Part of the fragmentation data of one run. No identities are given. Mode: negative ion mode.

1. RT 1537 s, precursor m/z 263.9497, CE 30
220.3212 96
59.0360 96
52.6760 100

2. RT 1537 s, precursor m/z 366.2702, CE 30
305.9900 15
284.2675 71
203.0330 58
180.0604 14
121.0294 100
119.9473 62
99.0276 13
61.9882 16

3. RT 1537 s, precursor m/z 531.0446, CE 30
469.5261 29
203.0330 100
196.1036 29
141.0170 58
121.0296 44

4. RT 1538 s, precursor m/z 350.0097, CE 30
265.1485 5
146.9661 8
121.0294 100
61.9883 17
59.0138 52

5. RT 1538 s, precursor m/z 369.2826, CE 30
369.2843 100
184.7952 28
146.9655 48
141.0171 44
115.1368 37
106.9832 29
99.0087 51
61.9887 54
59.0139 82

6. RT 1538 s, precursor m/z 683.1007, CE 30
623.5862 17
622.5833 37
387.7980 11
279.2323 22
269.2525 15
267.2329 23
260.0430 11
241.2188 14
186.1083 10
173.0251 51
158.9759 22
152.9960 15
146.9658 100
143.9916 20
121.0295 16
119.9471 31
100.9337 25
78.9589 14

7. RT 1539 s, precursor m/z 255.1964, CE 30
255.3034 1
255.2329 100
255.2046 3
255.1619 1

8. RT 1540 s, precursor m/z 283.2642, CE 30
283.3466 1
283.2643 100

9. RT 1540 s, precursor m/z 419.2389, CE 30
337.2335 40
255.2330 100
141.0166 51
78.1088 35
59.0138 58

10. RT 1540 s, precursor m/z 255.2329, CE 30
255.3032 1
255.2868 1
255.2328 100
255.1617 1

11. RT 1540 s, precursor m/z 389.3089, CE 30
143.9911 8
59.0138 100

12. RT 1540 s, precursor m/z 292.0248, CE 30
267.8235 28
248.2036 90
193.1617 29
94.1237 25
61.9883 100
59.0139 71

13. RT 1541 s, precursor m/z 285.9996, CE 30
207.0098 13
204.0375 18
201.9819 21
122.0335 12
121.9431 13
121.0295 15
59.0138 100

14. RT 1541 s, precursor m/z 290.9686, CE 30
176.6196 6
127.0015 15
61.9883 100
59.0137 13
53.4777 6
52.5218 6

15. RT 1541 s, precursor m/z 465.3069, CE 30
405.2897 31
247.9491 19
190.9012 16
146.9668 16
59.0137 100

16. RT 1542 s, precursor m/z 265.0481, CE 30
126.9416 10
121.0294 100
118.0138 11

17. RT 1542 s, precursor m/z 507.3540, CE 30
405.2876 43
184.1749 25
125.1078 31
78.9256 23
67.0781 25
59.0139 100

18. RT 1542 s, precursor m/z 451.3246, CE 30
226.9176 9
146.9659 12
143.9912 11
141.0175 9
121.0295 100
61.9882 11

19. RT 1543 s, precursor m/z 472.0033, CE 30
414.3542 14
143.9914 100
98.0062 14
61.9883 31

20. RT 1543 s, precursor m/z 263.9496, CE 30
203.0528 100
157.0018 88
135.9802 81
73.0138 80

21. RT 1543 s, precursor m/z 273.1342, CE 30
273.1360 94
268.8198 100
246.2196 80
226.7649 87
225.1305 80
219.0832 77
210.2301 79
199.7660 92
163.0843 69
158.0581 84
148.9462 80
139.1028 87
130.0090 75
125.0303 94
122.0297 100
107.9769 73
80.0740 80
70.9613 88
69.0360 88
65.0162 90
54.9933 73
53.0045 73

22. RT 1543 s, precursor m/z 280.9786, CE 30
116.9723 100

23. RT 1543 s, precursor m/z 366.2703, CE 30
284.2685 91
203.0331 60
178.0495 16
143.1362 14
121.0293 91
119.9469 100
101.0727 19

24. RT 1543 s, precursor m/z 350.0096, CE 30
276.2589 24
121.0287 100
69.9331 22
59.0139 81

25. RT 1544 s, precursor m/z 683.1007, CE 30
668.9373 13
622.5748 30
463.5515 12
267.2331 24
236.7356 11
173.0255 49
163.8955 12
158.9756 24
152.9964 23
150.1472 11
146.9657 100
143.9919 19
141.0169 20
126.8829 9
121.0288 11
119.9473 31
100.9337 23
94.9965 11
78.9593 16

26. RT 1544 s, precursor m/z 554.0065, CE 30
541.2756 20
373.7254 18
300.2078 24
211.1053 19
204.0030 19
143.9912 100

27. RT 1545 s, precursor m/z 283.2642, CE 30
283.2642 100
119.9469 1

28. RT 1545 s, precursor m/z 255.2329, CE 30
255.3035 1
255.2867 1
255.2328 100
255.2040 3
255.1615 1

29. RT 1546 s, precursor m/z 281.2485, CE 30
281.2485 100
116.9723 7

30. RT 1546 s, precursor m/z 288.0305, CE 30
227.9729 16
203.9729 10
185.9618 5
59.0138 100

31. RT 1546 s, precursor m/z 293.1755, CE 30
293.1793 79
249.1865 72
208.0737 47
193.1604 100
166.0637 26
61.9886 35
59.0141 26

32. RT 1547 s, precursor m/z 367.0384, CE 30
342.9756 7
284.2704 21
203.0325 52
141.0169 10
121.0293 100

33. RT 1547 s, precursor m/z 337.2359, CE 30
255.2334 100
211.1781 10
106.1747 10
70.2116 11
59.0139 15

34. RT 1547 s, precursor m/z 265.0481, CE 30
140.7323 10
140.1830 10
121.0292 100
66.2456 10
62.7851 11

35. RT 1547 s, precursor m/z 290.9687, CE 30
141.0175 7
127.0017 13
89.8902 6
80.9187 6
66.0253 6
61.9882 100
59.0139 14
51.9493 6

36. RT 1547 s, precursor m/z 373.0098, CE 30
143.9909 32
141.0171 45
127.0016 47
61.9884 100
59.0140 26

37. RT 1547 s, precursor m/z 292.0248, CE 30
248.2034 81
193.1603 34
61.9884 73
59.0139 100

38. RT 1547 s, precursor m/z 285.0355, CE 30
255.8058 6
203.0333 30
141.0158 5
121.0294 100
59.0139 15

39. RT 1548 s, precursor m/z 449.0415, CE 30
203.0320 100
141.0169 35
130.9903 13
121.0296 57

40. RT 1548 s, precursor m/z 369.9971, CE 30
311.1831 20
287.9960 30
246.9076 18
147.8759 17
141.0172 37
99.0097 35
96.0287 18
86.0924 19
61.9884 55
59.0137 100

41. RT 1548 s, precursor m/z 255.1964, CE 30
255.2328 100
255.2039 3

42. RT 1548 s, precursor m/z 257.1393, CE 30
257.2400 100
256.2355 41

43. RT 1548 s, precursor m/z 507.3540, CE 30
309.9940 25
178.9890 33
124.9625 25
64.9580 26
59.0140 100

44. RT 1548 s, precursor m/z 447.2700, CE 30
365.2704 38
283.2654 100
276.1214 21
209.7942 20
137.1375 19
119.9468 36
97.0495 21
59.0140 34

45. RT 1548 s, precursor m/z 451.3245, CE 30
206.0089 23
146.9657 25
144.8111 11
141.0167 17
121.0293 100
61.9882 19

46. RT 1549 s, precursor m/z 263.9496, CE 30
250.1928 77
237.4368 69
148.7434 71
108.0936 78
90.6194 68
61.7775 65
59.0139 100

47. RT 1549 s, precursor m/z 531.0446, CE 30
203.0333 100
190.9909 25
141.0169 41
134.8897 24
121.0287 42

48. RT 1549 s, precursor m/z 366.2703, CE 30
284.2672 79
203.0330 59
121.0294 100
119.9470 73
61.9881 25

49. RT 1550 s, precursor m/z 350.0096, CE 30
265.1476 5
146.9659 6
121.0293 100
61.9883 19
59.0138 48

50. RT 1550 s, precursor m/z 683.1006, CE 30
160.6118 99
86.9332 100
76.8142 75
74.0909 92

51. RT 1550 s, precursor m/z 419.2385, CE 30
337.2373 100
255.2337 85
72.9987 50
59.0139 68

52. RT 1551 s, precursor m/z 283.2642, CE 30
283.2642 100
118.9692 1

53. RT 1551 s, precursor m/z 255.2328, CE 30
255.2328 100
195.8765 1

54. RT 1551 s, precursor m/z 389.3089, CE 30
143.9914 7
59.0138 100

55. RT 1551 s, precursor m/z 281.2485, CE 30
281.2486 100
116.9723 7

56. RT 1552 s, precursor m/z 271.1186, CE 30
87.8361 100

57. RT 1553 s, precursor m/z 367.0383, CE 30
284.2677 30
203.0323 51
141.0167 14
121.0295 100
59.0139 11
57.9878 8

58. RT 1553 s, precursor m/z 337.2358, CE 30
337.2373 11
255.2331 100
217.1388 7
174.1830 8
59.0138 11

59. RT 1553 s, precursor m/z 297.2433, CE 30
297.2436 100
121.0299 29

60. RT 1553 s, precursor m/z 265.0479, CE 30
156.5847 14
148.6930 13
121.0294 100
55.6783 14

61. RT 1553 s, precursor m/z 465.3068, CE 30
405.2814 49
59.0139 100
54.5209 19

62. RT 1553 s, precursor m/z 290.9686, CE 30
198.9623 5
171.1198 5
141.0168 8
127.0013 12
87.8666 6
61.9883 100
59.0140 9

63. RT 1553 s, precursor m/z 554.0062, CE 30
227.2857 17
225.9932 19
201.3186 15
143.9909 100
123.5874 15
78.1650 14

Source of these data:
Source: Caenorhabditis elegans
Acquired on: Thermo Orbitrap ID-X Tribrid
Time: day 1 adult
Material: whole worms (day 1 adults)
Medium: NGM plates with OP50, 51 mM NaCl
Genotype: wild type
Method: negative mode lipidomics, C18
This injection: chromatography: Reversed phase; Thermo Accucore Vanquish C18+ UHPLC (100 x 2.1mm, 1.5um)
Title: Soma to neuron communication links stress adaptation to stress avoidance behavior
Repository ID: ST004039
